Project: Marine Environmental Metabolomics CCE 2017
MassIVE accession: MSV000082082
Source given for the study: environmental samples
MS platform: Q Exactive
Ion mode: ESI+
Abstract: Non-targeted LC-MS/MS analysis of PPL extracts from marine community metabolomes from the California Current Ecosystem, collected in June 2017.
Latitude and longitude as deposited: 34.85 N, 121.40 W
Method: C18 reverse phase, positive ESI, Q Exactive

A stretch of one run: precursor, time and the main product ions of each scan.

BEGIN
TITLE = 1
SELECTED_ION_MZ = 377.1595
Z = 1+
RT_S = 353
(163.073, 39)
(177.088, 100)
(207.099, 73)
(239.125, 9)
(253.142, 4)
(267.138, 4)
(269.135, 11)
(271.133, 4)
(283.151, 15)
(299.128, 4)
(313.143, 6)
(331.155, 6)
(359.150, 7)
(377.159, 20)
END

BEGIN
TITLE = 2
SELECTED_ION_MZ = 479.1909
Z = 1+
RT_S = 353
(109.065, 17)
(253.123, 15)
(327.159, 17)
(337.144, 19)
(355.154, 15)
(383.150, 24)
(397.167, 21)
(401.161, 18)
(415.180, 24)
(443.167, 22)
(447.172, 16)
(447.349, 22)
(461.184, 23)
(479.195, 100)
END

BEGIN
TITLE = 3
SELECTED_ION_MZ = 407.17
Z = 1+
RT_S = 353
(241.122, 16)
(255.138, 20)
(283.133, 29)
(297.148, 23)
(301.143, 21)
(311.127, 18)
(325.144, 20)
(329.139, 24)
(343.155, 35)
(361.165, 18)
(371.148, 23)
(375.145, 19)
(389.159, 40)
(407.170, 100)
END

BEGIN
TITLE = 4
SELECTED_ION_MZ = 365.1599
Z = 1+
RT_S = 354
(199.112, 36)
(241.122, 46)
(245.117, 30)
(255.138, 31)
(259.133, 37)
(273.149, 38)
(283.133, 31)
(287.128, 43)
(301.143, 61)
(305.138, 31)
(319.154, 46)
(329.139, 44)
(347.150, 76)
(365.160, 100)
END

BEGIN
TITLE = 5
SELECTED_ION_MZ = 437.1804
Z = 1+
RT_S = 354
(253.124, 57)
(267.138, 67)
(271.131, 56)
(295.133, 58)
(299.128, 62)
(313.144, 89)
(331.154, 60)
(341.139, 80)
(355.154, 76)
(359.150, 91)
(373.166, 92)
(387.148, 57)
(401.157, 87)
(419.175, 100)
END

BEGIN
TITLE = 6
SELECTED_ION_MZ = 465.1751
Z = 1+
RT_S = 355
(125.060, 9)
(299.130, 10)
(341.140, 10)
(355.156, 13)
(369.135, 9)
(373.168, 11)
(383.150, 9)
(387.146, 10)
(405.155, 10)
(429.194, 10)
(433.145, 12)
(447.161, 13)
(447.347, 13)
(465.177, 100)
END

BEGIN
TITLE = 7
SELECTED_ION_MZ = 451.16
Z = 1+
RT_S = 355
(239.108, 83)
(299.128, 86)
(327.159, 86)
(341.138, 72)
(355.156, 71)
(369.170, 71)
(373.124, 72)
(373.170, 73)
(387.187, 96)
(415.180, 84)
(419.127, 87)
(433.148, 100)
(433.198, 75)
(447.347, 92)
END

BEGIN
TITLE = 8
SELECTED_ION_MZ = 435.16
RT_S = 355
(227.107, 9)
(269.118, 9)
(283.133, 9)
(297.112, 8)
(297.148, 9)
(329.139, 9)
(357.133, 10)
(371.148, 11)
(389.159, 10)
(399.188, 9)
(403.142, 13)
(417.146, 16)
(417.194, 12)
(435.164, 100)
END

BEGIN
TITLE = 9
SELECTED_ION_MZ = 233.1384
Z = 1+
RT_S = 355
(83.049, 23)
(97.065, 15)
(101.060, 13)
(109.005, 6)
(111.044, 100)
(115.075, 87)
(129.055, 81)
(143.070, 38)
(147.065, 8)
(161.081, 51)
(170.998, 3)
(187.112, 2)
(201.112, 36)
(215.128, 13)
END

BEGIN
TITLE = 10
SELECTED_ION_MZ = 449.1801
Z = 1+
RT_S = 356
(265.125, 51)
(279.138, 57)
(283.133, 60)
(297.147, 49)
(325.144, 77)
(339.160, 53)
(357.172, 51)
(367.154, 49)
(371.149, 72)
(385.163, 75)
(403.179, 71)
(417.159, 53)
(431.168, 100)
(447.348, 61)
END

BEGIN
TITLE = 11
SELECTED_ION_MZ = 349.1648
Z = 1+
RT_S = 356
(157.101, 23)
(171.117, 24)
(183.117, 23)
(229.122, 31)
(243.138, 30)
(257.117, 24)
(257.153, 32)
(271.133, 29)
(285.148, 43)
(289.144, 23)
(303.159, 45)
(313.143, 27)
(331.154, 54)
(349.165, 100)
END

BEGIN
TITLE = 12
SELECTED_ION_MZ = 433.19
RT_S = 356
(241.122, 16)
(249.128, 15)
(267.137, 20)
(309.147, 20)
(327.159, 21)
(337.143, 15)
(341.175, 17)
(355.154, 19)
(369.170, 29)
(387.185, 24)
(397.166, 18)
(415.135, 19)
(415.180, 36)
(433.191, 100)
END

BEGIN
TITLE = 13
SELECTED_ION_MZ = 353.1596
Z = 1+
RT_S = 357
(187.112, 42)
(215.107, 46)
(229.123, 56)
(243.138, 44)
(247.132, 49)
(257.117, 40)
(261.149, 44)
(271.133, 51)
(275.128, 56)
(289.143, 72)
(307.154, 61)
(317.138, 68)
(335.149, 98)
(353.159, 100)
END

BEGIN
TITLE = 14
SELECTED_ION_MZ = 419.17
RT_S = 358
(211.114, 9)
(225.128, 9)
(253.123, 9)
(267.138, 11)
(295.132, 10)
(313.143, 9)
(327.159, 11)
(341.139, 12)
(355.154, 14)
(355.191, 8)
(373.164, 14)
(387.145, 11)
(401.159, 23)
(419.169, 100)
END

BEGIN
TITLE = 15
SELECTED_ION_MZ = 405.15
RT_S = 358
(211.112, 8)
(225.128, 9)
(239.108, 8)
(253.123, 8)
(267.138, 10)
(313.143, 9)
(327.122, 8)
(327.160, 9)
(341.141, 12)
(341.172, 11)
(359.149, 10)
(387.138, 17)
(387.182, 17)
(405.153, 100)
END

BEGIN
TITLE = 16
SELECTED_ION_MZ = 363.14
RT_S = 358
(163.073, 24)
(171.117, 14)
(177.089, 20)
(207.099, 17)
(243.138, 15)
(257.117, 13)
(271.134, 14)
(299.128, 17)
(299.164, 18)
(317.139, 21)
(327.160, 14)
(345.134, 19)
(345.170, 25)
(363.143, 100)
END

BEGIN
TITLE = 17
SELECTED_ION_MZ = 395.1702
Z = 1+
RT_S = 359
(203.107, 41)
(243.138, 45)
(271.132, 51)
(285.148, 48)
(289.143, 48)
(299.127, 41)
(313.143, 48)
(317.138, 61)
(331.154, 76)
(335.148, 46)
(349.165, 46)
(359.149, 52)
(377.160, 78)
(395.170, 100)
END

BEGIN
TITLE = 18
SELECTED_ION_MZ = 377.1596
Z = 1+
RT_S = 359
(163.073, 39)
(177.088, 100)
(207.099, 73)
(239.125, 8)
(269.135, 12)
(271.133, 5)
(283.151, 14)
(285.148, 6)
(299.128, 6)
(313.143, 8)
(331.154, 7)
(341.139, 5)
(359.150, 8)
(377.159, 36)
END

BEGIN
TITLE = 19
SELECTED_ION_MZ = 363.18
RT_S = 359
(163.073, 85)
(177.089, 62)
(207.099, 48)
(215.107, 47)
(229.122, 48)
(257.118, 48)
(271.133, 48)
(299.128, 51)
(299.164, 63)
(317.138, 75)
(327.159, 52)
(345.134, 69)
(345.171, 76)
(363.181, 100)
END

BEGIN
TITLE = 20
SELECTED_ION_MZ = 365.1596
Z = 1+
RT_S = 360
(199.112, 30)
(213.128, 24)
(217.123, 24)
(227.107, 30)
(241.123, 35)
(255.137, 29)
(259.133, 35)
(273.149, 31)
(287.127, 31)
(301.143, 62)
(319.154, 48)
(329.138, 35)
(347.149, 71)
(365.159, 100)
END

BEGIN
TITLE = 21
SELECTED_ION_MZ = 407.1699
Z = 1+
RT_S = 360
(157.101, 16)
(255.138, 18)
(269.117, 15)
(283.133, 18)
(297.148, 16)
(301.143, 21)
(311.128, 16)
(329.138, 27)
(343.155, 26)
(361.165, 25)
(371.149, 21)
(375.146, 16)
(389.158, 34)
(407.169, 100)
END

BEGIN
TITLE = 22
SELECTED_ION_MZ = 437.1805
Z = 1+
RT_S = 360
(199.111, 58)
(211.112, 55)
(253.122, 52)
(271.132, 50)
(285.147, 54)
(299.127, 64)
(313.143, 68)
(327.159, 65)
(341.139, 79)
(359.150, 87)
(373.166, 84)
(391.180, 60)
(401.156, 66)
(419.171, 100)
END

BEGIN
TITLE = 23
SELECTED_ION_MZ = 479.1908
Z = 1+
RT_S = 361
(189.091, 16)
(195.117, 15)
(309.149, 15)
(323.128, 16)
(337.144, 17)
(355.155, 17)
(383.150, 27)
(397.163, 23)
(401.160, 17)
(415.175, 19)
(443.172, 20)
(447.349, 22)
(461.182, 32)
(479.197, 100)
END

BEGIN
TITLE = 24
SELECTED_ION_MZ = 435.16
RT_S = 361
(283.133, 9)
(311.128, 10)
(325.144, 9)
(329.140, 8)
(343.156, 8)
(353.176, 9)
(371.145, 10)
(371.191, 11)
(389.156, 9)
(399.188, 9)
(403.138, 9)
(417.146, 14)
(417.205, 9)
(435.164, 100)
END

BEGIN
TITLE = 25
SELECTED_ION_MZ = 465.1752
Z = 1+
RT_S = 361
(109.065, 13)
(187.112, 13)
(211.112, 13)
(313.144, 14)
(323.130, 12)
(341.140, 13)
(355.156, 13)
(369.173, 13)
(387.145, 12)
(429.201, 14)
(433.151, 14)
(447.165, 16)
(447.346, 13)
(465.177, 100)
END

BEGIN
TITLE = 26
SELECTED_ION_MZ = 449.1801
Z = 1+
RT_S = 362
(147.081, 54)
(159.081, 50)
(283.133, 55)
(325.143, 70)
(339.159, 58)
(343.155, 50)
(353.139, 68)
(367.154, 58)
(371.149, 73)
(385.163, 77)
(403.178, 67)
(413.153, 73)
(417.157, 62)
(431.169, 100)
END

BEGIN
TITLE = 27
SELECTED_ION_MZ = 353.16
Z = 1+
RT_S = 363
(173.097, 40)
(187.111, 45)
(215.107, 40)
(229.122, 65)
(243.138, 50)
(247.133, 48)
(257.117, 43)
(271.133, 46)
(275.128, 65)
(289.143, 92)
(307.153, 54)
(317.138, 66)
(335.149, 81)
(353.158, 100)
END

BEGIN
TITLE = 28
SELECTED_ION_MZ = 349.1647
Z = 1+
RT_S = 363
(125.096, 31)
(225.128, 25)
(229.122, 27)
(243.138, 34)
(257.154, 35)
(267.138, 25)
(271.133, 26)
(285.148, 53)
(289.143, 23)
(303.123, 26)
(303.159, 55)
(313.143, 31)
(331.154, 70)
(349.165, 100)
END

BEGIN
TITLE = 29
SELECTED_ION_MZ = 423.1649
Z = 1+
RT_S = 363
(299.129, 23)
(313.144, 20)
(317.140, 16)
(327.124, 22)
(327.161, 18)
(331.156, 17)
(345.136, 24)
(359.149, 21)
(359.184, 19)
(377.157, 22)
(387.186, 19)
(391.135, 21)
(405.149, 29)
(423.166, 100)
END

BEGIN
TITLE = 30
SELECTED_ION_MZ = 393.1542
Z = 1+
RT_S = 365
(227.107, 16)
(241.123, 20)
(255.138, 16)
(269.118, 20)
(287.128, 20)
(301.143, 18)
(315.123, 20)
(329.139, 27)
(329.175, 21)
(347.149, 17)
(357.171, 18)
(375.140, 31)
(375.186, 16)
(393.153, 100)
END

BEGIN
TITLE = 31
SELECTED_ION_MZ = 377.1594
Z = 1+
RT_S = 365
(163.073, 38)
(177.088, 100)
(207.099, 73)
(239.125, 9)
(269.134, 10)
(271.133, 6)
(283.152, 14)
(285.148, 5)
(299.127, 6)
(313.143, 8)
(331.154, 8)
(359.149, 9)
(359.187, 5)
(377.159, 30)
END

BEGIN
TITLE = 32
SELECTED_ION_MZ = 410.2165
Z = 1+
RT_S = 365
(187.112, 71)
(199.113, 70)
(245.117, 84)
(273.114, 80)
(287.127, 100)
(301.143, 75)
(305.138, 80)
(315.122, 97)
(315.160, 72)
(333.132, 96)
(347.149, 97)
(365.161, 80)
(375.141, 68)
(393.149, 99)
END

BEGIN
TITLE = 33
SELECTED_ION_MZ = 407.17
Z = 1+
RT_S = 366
(173.096, 16)
(255.138, 17)
(269.118, 15)
(283.133, 21)
(301.144, 23)
(311.127, 16)
(315.159, 20)
(329.139, 22)
(343.155, 33)
(347.149, 16)
(361.165, 17)
(371.148, 23)
(389.158, 36)
(407.169, 100)
END

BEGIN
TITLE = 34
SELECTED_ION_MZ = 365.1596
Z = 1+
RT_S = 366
(199.112, 30)
(227.108, 28)
(241.123, 37)
(255.138, 31)
(259.133, 36)
(269.117, 30)
(273.148, 39)
(287.128, 35)
(301.143, 59)
(305.138, 31)
(319.154, 46)
(329.138, 37)
(347.149, 59)
(365.160, 100)
END

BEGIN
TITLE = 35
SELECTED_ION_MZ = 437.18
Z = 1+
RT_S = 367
(107.086, 47)
(123.080, 47)
(271.132, 51)
(295.132, 52)
(299.128, 49)
(313.143, 79)
(327.160, 55)
(341.138, 65)
(355.155, 64)
(359.150, 65)
(373.164, 90)
(391.177, 48)
(401.156, 55)
(419.170, 100)
END

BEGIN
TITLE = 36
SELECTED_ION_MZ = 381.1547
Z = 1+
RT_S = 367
(171.117, 37)
(215.107, 40)
(229.122, 43)
(257.117, 41)
(271.132, 36)
(289.144, 36)
(299.163, 34)
(303.123, 44)
(317.139, 58)
(335.149, 35)
(345.170, 35)
(363.144, 59)
(363.181, 54)
(381.152, 100)
END

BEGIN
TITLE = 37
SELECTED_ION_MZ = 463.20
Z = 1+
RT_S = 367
(107.086, 19)
(133.101, 19)
(177.091, 19)
(241.123, 21)
(293.153, 20)
(311.127, 23)
(339.160, 21)
(367.158, 24)
(381.169, 25)
(399.181, 20)
(427.175, 24)
(445.194, 30)
(447.348, 22)
(463.203, 100)
END

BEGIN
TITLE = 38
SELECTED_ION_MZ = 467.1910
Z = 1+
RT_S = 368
(109.065, 55)
(215.107, 58)
(255.102, 52)
(283.133, 62)
(311.128, 65)
(325.143, 53)
(343.155, 64)
(357.134, 53)
(371.152, 91)
(385.164, 66)
(389.162, 68)
(403.173, 67)
(447.346, 88)
(449.186, 100)
END

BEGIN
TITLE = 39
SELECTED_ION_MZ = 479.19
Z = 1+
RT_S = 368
(119.086, 13)
(173.097, 14)
(295.133, 13)
(309.148, 14)
(323.163, 15)
(337.144, 14)
(341.138, 13)
(355.156, 13)
(369.171, 16)
(383.150, 14)
(415.176, 15)
(433.185, 14)
(443.171, 16)
(479.191, 100)
END

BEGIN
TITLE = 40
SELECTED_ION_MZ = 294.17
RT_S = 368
(101.060, 81)
(102.063, 44)
(201.111, 2)
(253.105, 2)
(276.126, 1)
(276.162, 1)
(277.144, 1)
(294.167, 100)
END

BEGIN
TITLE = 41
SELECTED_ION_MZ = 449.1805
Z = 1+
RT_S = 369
(267.138, 43)
(283.132, 42)
(297.149, 40)
(311.127, 39)
(325.144, 61)
(353.138, 39)
(367.154, 43)
(371.150, 43)
(385.163, 53)
(403.176, 52)
(413.153, 52)
(417.160, 52)
(431.168, 100)
(447.347, 41)
END

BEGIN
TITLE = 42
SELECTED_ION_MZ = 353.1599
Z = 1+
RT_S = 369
(159.117, 43)
(173.096, 56)
(187.112, 48)
(215.107, 47)
(229.123, 71)
(247.133, 51)
(257.117, 43)
(261.149, 42)
(275.128, 58)
(289.143, 89)
(307.154, 56)
(317.138, 69)
(335.149, 95)
(353.159, 100)
END

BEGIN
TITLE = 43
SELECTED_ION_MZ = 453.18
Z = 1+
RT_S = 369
(107.086, 19)
(123.081, 18)
(199.112, 17)
(213.091, 17)
(287.128, 19)
(329.138, 26)
(357.133, 23)
(371.147, 18)
(375.143, 24)
(389.156, 23)
(421.151, 23)
(435.161, 26)
(447.347, 27)
(453.178, 100)
END

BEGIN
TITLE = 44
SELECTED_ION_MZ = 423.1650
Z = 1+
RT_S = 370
(163.073, 47)
(177.089, 32)
(271.133, 26)
(299.128, 26)
(313.143, 19)
(317.139, 22)
(327.122, 21)
(345.133, 23)
(359.146, 25)
(377.157, 24)
(387.186, 20)
(405.148, 23)
(405.201, 21)
(423.163, 100)
END

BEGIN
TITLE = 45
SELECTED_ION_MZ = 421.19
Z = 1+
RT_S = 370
(227.107, 27)
(269.118, 28)
(283.133, 27)
(297.148, 35)
(315.123, 28)
(315.159, 33)
(325.144, 35)
(339.160, 33)
(343.155, 43)
(357.170, 43)
(375.182, 28)
(385.164, 33)
(403.179, 56)
(421.189, 100)
END

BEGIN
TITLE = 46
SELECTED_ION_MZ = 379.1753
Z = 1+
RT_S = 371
(241.123, 36)
(255.138, 52)
(269.154, 36)
(273.148, 37)
(287.128, 35)
(297.148, 35)
(301.143, 46)
(315.159, 66)
(319.154, 37)
(333.170, 44)
(343.155, 59)
(361.127, 37)
(361.165, 89)
(379.176, 100)
END

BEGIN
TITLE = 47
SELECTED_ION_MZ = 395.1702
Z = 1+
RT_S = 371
(215.107, 33)
(229.122, 35)
(243.139, 34)
(257.117, 37)
(271.133, 51)
(285.148, 34)
(289.143, 33)
(299.128, 37)
(313.143, 36)
(317.138, 51)
(331.154, 60)
(359.149, 54)
(377.160, 60)
(395.170, 100)
END

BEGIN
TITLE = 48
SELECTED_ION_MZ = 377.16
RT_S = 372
(163.073, 39)
(177.088, 100)
(207.099, 79)
(239.125, 8)
(269.134, 11)
(271.132, 5)
(283.151, 16)
(285.148, 6)
(299.128, 5)
(313.143, 7)
(331.153, 9)
(359.149, 9)
(359.187, 5)
(377.159, 30)
END

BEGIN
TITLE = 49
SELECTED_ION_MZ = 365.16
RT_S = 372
(157.101, 22)
(199.112, 22)
(227.108, 22)
(241.122, 23)
(245.118, 23)
(259.133, 31)
(273.149, 29)
(287.128, 35)
(301.143, 48)
(305.138, 22)
(319.154, 40)
(329.138, 26)
(347.150, 53)
(365.161, 100)
END

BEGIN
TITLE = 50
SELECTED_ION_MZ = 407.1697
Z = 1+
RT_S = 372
(241.122, 20)
(255.138, 16)
(269.117, 15)
(269.153, 16)
(283.133, 20)
(297.149, 17)
(301.143, 18)
(315.159, 17)
(329.138, 20)
(343.154, 24)
(361.166, 21)
(371.146, 20)
(389.160, 40)
(407.168, 100)
END

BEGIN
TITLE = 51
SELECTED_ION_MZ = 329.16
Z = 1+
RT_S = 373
(83.049, 1)
(95.085, 1)
(105.070, 1)
(107.086, 1)
(123.080, 1)
(157.084, 3)
(195.117, 2)
(223.113, 1)
(229.105, 100)
(239.125, 3)
(283.132, 1)
(283.169, 2)
(311.165, 2)
(329.156, 24)
END

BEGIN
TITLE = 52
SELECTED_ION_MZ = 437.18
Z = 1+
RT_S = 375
(215.107, 63)
(253.122, 64)
(267.138, 73)
(285.148, 64)
(299.128, 85)
(313.143, 100)
(331.154, 65)
(341.139, 88)
(359.149, 67)
(373.164, 90)
(377.159, 70)
(401.156, 86)
(405.158, 62)
(419.167, 94)
END

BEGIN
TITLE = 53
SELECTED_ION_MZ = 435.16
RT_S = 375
(269.117, 8)
(297.147, 8)
(311.126, 8)
(311.163, 8)
(325.180, 8)
(329.137, 8)
(353.175, 10)
(357.133, 8)
(371.189, 9)
(399.179, 8)
(403.138, 11)
(417.145, 12)
(417.193, 10)
(435.162, 100)
END

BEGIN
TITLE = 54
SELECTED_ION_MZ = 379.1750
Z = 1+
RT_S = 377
(199.112, 33)
(241.122, 36)
(255.138, 43)
(269.153, 32)
(273.148, 34)
(283.132, 32)
(287.164, 32)
(297.148, 40)
(301.143, 48)
(315.159, 68)
(333.170, 41)
(343.155, 43)
(361.165, 74)
(379.176, 100)
END

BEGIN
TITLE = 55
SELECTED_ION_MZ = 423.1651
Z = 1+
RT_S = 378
(257.118, 17)
(299.126, 22)
(313.142, 18)
(327.122, 18)
(327.158, 24)
(341.175, 19)
(345.132, 21)
(359.148, 19)
(359.187, 19)
(387.184, 20)
(391.136, 22)
(405.145, 21)
(405.201, 18)
(423.161, 100)
END

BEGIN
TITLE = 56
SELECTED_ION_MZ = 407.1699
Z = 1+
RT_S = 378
(255.138, 18)
(269.117, 16)
(283.132, 20)
(297.148, 19)
(301.143, 21)
(311.127, 22)
(315.159, 19)
(329.139, 18)
(343.154, 23)
(361.165, 20)
(371.146, 15)
(375.145, 19)
(389.156, 31)
(407.169, 100)
END

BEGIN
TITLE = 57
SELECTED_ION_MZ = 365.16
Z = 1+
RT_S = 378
(157.101, 25)
(213.127, 25)
(241.122, 30)
(255.138, 24)
(259.133, 30)
(273.149, 24)
(287.127, 35)
(301.143, 45)
(301.180, 26)
(305.138, 26)
(319.154, 39)
(347.149, 40)
(347.186, 35)
(365.160, 100)
END

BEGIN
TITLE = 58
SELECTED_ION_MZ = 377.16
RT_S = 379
(163.073, 40)
(177.088, 100)
(207.099, 73)
(239.125, 8)
(269.135, 12)
(271.133, 4)
(283.151, 16)
(285.148, 5)
(299.128, 5)
(299.164, 4)
(313.143, 6)
(331.154, 7)
(359.149, 7)
(377.159, 26)
END

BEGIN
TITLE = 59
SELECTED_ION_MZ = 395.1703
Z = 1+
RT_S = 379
(215.107, 39)
(229.123, 38)
(243.138, 49)
(257.117, 41)
(271.133, 53)
(285.148, 37)
(289.143, 38)
(299.128, 42)
(317.138, 57)
(331.154, 54)
(345.132, 34)
(359.149, 52)
(377.160, 69)
(395.169, 100)
END

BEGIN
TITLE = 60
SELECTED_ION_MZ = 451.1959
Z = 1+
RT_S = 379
(123.080, 66)
(135.081, 65)
(267.138, 77)
(295.132, 67)
(299.128, 64)
(309.147, 68)
(327.159, 85)
(355.154, 83)
(359.149, 86)
(369.171, 74)
(387.185, 85)
(415.177, 100)
(433.193, 83)
(447.347, 84)
END

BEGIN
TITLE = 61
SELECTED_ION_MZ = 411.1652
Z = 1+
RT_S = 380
(161.096, 46)
(199.112, 48)
(241.122, 50)
(245.117, 45)
(255.103, 47)
(273.112, 51)
(287.128, 56)
(315.123, 54)
(333.133, 79)
(347.149, 50)
(375.143, 59)
(379.136, 56)
(393.150, 86)
(411.162, 100)
END

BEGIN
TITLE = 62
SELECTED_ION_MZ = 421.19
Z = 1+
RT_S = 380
(269.152, 20)
(283.133, 22)
(297.148, 29)
(311.165, 19)
(315.159, 21)
(325.144, 23)
(329.138, 19)
(339.160, 19)
(343.155, 29)
(357.170, 29)
(375.184, 24)
(385.164, 25)
(403.178, 44)
(421.188, 100)
END

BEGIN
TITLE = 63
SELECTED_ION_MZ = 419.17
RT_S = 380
(157.102, 9)
(267.137, 8)
(309.148, 9)
(313.143, 10)
(327.159, 9)
(341.139, 11)
(355.153, 12)
(355.190, 8)
(373.162, 10)
(383.189, 8)
(387.147, 8)
(401.155, 19)
(401.199, 9)
(419.169, 100)
END

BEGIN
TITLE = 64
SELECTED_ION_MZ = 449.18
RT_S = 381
(107.086, 9)
(241.123, 9)
(307.134, 10)
(325.143, 12)
(339.159, 9)
(343.155, 10)
(371.150, 9)
(385.162, 16)
(389.157, 11)
(403.173, 12)
(417.155, 11)
(431.170, 18)
(447.345, 10)
(449.185, 100)
END

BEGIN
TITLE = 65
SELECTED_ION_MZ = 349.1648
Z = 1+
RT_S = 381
(157.101, 26)
(171.117, 23)
(215.107, 22)
(225.128, 23)
(229.123, 25)
(239.144, 21)
(243.138, 31)
(257.154, 42)
(271.133, 26)
(285.148, 46)
(303.159, 43)
(313.143, 29)
(331.154, 66)
(349.165, 100)
END

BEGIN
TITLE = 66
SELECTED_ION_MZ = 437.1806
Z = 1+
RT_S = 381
(135.080, 14)
(145.101, 14)
(211.112, 14)
(253.123, 16)
(267.140, 15)
(271.133, 14)
(299.128, 16)
(313.143, 19)
(341.139, 20)
(359.150, 20)
(373.164, 21)
(401.154, 15)
(419.167, 25)
(437.187, 100)
END

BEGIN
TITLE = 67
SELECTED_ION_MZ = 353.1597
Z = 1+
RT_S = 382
(159.117, 41)
(187.112, 47)
(201.127, 40)
(215.107, 50)
(229.123, 67)
(233.118, 42)
(243.138, 43)
(247.133, 44)
(257.117, 41)
(275.128, 71)
(289.144, 74)
(307.154, 45)
(335.148, 67)
(353.158, 100)
END

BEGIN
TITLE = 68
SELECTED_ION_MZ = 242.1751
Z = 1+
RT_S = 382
(81.070, 19)
(95.086, 27)
(105.070, 17)
(119.086, 23)
(123.081, 18)
(133.101, 21)
(137.133, 15)
(161.133, 100)
(171.117, 24)
(179.143, 52)
(189.128, 38)
(207.138, 32)
(225.149, 17)
(242.173, 24)
END

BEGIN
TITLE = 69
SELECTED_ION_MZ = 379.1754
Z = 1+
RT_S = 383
(157.101, 27)
(241.123, 28)
(251.143, 28)
(255.138, 37)
(269.154, 54)
(283.133, 27)
(287.164, 37)
(297.148, 46)
(301.143, 43)
(315.159, 74)
(333.170, 53)
(343.155, 41)
(361.166, 80)
(379.175, 100)
END

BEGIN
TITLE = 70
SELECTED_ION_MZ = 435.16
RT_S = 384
(109.065, 9)
(255.138, 9)
(311.126, 10)
(311.162, 9)
(353.173, 9)
(357.130, 9)
(357.170, 9)
(371.145, 11)
(371.189, 15)
(399.185, 12)
(403.134, 10)
(417.140, 10)
(417.198, 13)
(435.160, 100)
END

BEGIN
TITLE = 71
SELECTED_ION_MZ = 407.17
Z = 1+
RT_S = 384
(241.123, 15)
(255.138, 13)
(269.120, 14)
(283.133, 23)
(287.128, 13)
(297.149, 15)
(315.159, 14)
(329.139, 18)
(343.155, 26)
(361.165, 18)
(375.144, 16)
(389.155, 24)
(389.198, 13)
(407.169, 100)
END

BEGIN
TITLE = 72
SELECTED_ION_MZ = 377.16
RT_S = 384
(163.073, 40)
(177.089, 100)
(207.099, 77)
(239.125, 9)
(269.135, 11)
(271.133, 4)
(283.151, 15)
(285.149, 4)
(299.128, 3)
(313.143, 6)
(331.154, 6)
(359.149, 7)
(359.189, 4)
(377.159, 26)
END

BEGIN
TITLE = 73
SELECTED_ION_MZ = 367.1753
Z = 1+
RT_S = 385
(173.097, 51)
(187.112, 51)
(201.092, 43)
(215.107, 54)
(229.122, 52)
(243.138, 68)
(257.118, 46)
(271.133, 60)
(285.148, 56)
(289.143, 71)
(303.159, 78)
(331.154, 62)
(349.165, 100)
(367.179, 75)
END

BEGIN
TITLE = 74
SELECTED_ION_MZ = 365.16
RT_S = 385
(157.102, 10)
(213.128, 13)
(241.122, 12)
(245.117, 11)
(259.133, 14)
(273.148, 11)
(287.127, 16)
(301.143, 18)
(301.180, 10)
(305.138, 11)
(319.154, 17)
(329.141, 10)
(347.149, 21)
(365.158, 100)
END

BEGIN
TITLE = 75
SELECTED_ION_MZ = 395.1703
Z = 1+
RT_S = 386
(243.103, 28)
(243.138, 37)
(253.122, 27)
(257.117, 34)
(271.133, 45)
(285.148, 41)
(299.128, 46)
(303.123, 27)
(317.138, 45)
(331.154, 50)
(349.165, 34)
(359.149, 30)
(377.159, 60)
(395.172, 100)
END

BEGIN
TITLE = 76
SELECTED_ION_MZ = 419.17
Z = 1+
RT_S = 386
(253.123, 7)
(267.138, 8)
(281.154, 8)
(295.132, 9)
(313.143, 10)
(327.159, 10)
(341.139, 9)
(355.153, 11)
(355.193, 10)
(373.165, 11)
(387.144, 7)
(401.155, 18)
(401.208, 9)
(419.169, 100)
END

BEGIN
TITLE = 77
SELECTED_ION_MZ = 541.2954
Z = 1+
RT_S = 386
(99.044, 4)
(123.081, 4)
(127.075, 4)
(163.075, 3)
(165.089, 17)
(167.071, 4)
(175.075, 4)
(177.089, 100)
(195.100, 17)
(207.099, 82)
(253.142, 4)
(283.151, 56)
(301.161, 14)
(447.345, 9)
END

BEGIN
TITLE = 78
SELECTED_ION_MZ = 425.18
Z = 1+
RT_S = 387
(173.096, 61)
(227.107, 64)
(241.122, 63)
(269.118, 61)
(283.133, 75)
(287.128, 76)
(301.143, 74)
(315.122, 66)
(329.138, 93)
(347.149, 100)
(357.133, 55)
(361.167, 65)
(389.156, 64)
(407.170, 74)
END

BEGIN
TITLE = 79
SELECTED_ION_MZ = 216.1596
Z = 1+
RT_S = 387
(81.070, 8)
(93.070, 9)
(97.065, 5)
(97.101, 7)
(107.086, 5)
(111.117, 5)
(121.101, 41)
(131.086, 4)
(138.128, 15)
(139.112, 36)
(149.096, 12)
(156.138, 10)
(166.123, 5)
(184.133, 100)
END

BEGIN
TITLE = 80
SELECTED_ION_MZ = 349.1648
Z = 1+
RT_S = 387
(157.102, 25)
(159.117, 18)
(171.117, 20)
(215.107, 18)
(225.128, 18)
(229.123, 25)
(243.138, 33)
(257.154, 27)
(271.133, 29)
(285.149, 38)
(303.159, 48)
(313.143, 23)
(331.154, 53)
(349.165, 100)
END

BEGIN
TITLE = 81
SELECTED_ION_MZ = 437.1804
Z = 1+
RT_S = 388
(107.085, 51)
(173.096, 60)
(211.113, 51)
(271.133, 53)
(299.127, 58)
(313.144, 63)
(341.138, 65)
(341.176, 52)
(355.154, 67)
(359.149, 76)
(373.166, 54)
(391.173, 59)
(405.158, 77)
(419.166, 100)
END

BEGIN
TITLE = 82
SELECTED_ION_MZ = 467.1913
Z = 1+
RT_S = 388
(109.065, 84)
(123.080, 84)
(135.081, 84)
(173.097, 96)
(189.092, 80)
(241.122, 93)
(269.118, 87)
(287.127, 85)
(325.143, 83)
(371.150, 94)
(389.159, 87)
(403.176, 89)
(435.164, 87)
(449.179, 100)
END

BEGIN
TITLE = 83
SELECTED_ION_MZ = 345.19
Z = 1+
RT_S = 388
(163.073, 48)
(177.088, 100)
(207.099, 40)
(225.129, 2)
(239.125, 6)
(253.139, 2)
(257.153, 2)
(267.138, 2)
(281.153, 2)
(285.149, 2)
(299.127, 3)
(299.164, 3)
(327.122, 2)
(327.160, 4)
END

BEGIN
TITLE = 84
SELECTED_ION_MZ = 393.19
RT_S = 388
(157.101, 61)
(241.123, 67)
(255.138, 58)
(287.128, 62)
(297.148, 62)
(301.143, 66)
(315.159, 63)
(329.138, 60)
(329.175, 88)
(347.147, 66)
(357.171, 63)
(375.143, 92)
(375.183, 100)
(393.192, 99)
END

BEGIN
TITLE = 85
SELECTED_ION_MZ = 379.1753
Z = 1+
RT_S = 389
(171.117, 29)
(227.108, 30)
(241.123, 36)
(255.138, 44)
(269.154, 30)
(273.148, 37)
(287.164, 33)
(297.148, 35)
(301.143, 56)
(315.159, 56)
(333.169, 45)
(343.155, 44)
(361.165, 64)
(379.175, 100)
END

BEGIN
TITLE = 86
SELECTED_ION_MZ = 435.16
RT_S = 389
(269.152, 8)
(283.131, 9)
(311.162, 8)
(315.157, 9)
(353.173, 9)
(357.131, 8)
(357.171, 9)
(371.187, 12)
(389.156, 9)
(399.183, 8)
(403.134, 11)
(417.143, 14)
(417.200, 10)
(435.160, 100)
END

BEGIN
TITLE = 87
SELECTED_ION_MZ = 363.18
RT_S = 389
(163.073, 63)
(177.089, 48)
(207.100, 41)
(257.154, 36)
(271.169, 45)
(285.149, 33)
(299.128, 32)
(299.164, 59)
(317.139, 35)
(317.175, 52)
(327.159, 46)
(345.171, 61)
(346.202, 47)
(363.181, 100)
END

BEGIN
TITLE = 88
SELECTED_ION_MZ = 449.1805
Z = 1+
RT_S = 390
(109.065, 7)
(283.133, 7)
(307.133, 7)
(325.180, 7)
(339.156, 8)
(353.138, 9)
(367.191, 8)
(371.144, 10)
(385.164, 8)
(403.175, 8)
(413.158, 7)
(417.153, 8)
(431.165, 15)
(449.184, 100)
END

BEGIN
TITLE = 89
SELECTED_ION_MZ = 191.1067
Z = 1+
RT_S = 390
(81.070, 2)
(91.054, 9)
(95.086, 7)
(105.070, 2)
(115.054, 2)
(117.070, 100)
(123.080, 4)
(129.070, 2)
(131.086, 11)
(145.101, 3)
(159.081, 11)
(163.076, 3)
(167.977, 2)
(191.106, 7)
END

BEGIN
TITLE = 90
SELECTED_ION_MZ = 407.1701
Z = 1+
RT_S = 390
(227.107, 14)
(241.123, 15)
(255.139, 18)
(283.133, 23)
(287.127, 15)
(297.148, 16)
(301.143, 20)
(311.127, 15)
(315.159, 16)
(329.138, 18)
(343.155, 26)
(361.162, 17)
(389.155, 30)
(407.169, 100)
END

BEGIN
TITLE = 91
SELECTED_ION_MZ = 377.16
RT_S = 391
(163.073, 40)
(177.089, 100)
(207.099, 77)
(239.125, 9)
(253.142, 4)
(269.135, 12)
(271.133, 5)
(283.152, 15)
(299.128, 4)
(301.163, 3)
(331.154, 6)
(359.149, 6)
(359.187, 4)
(377.159, 23)
END
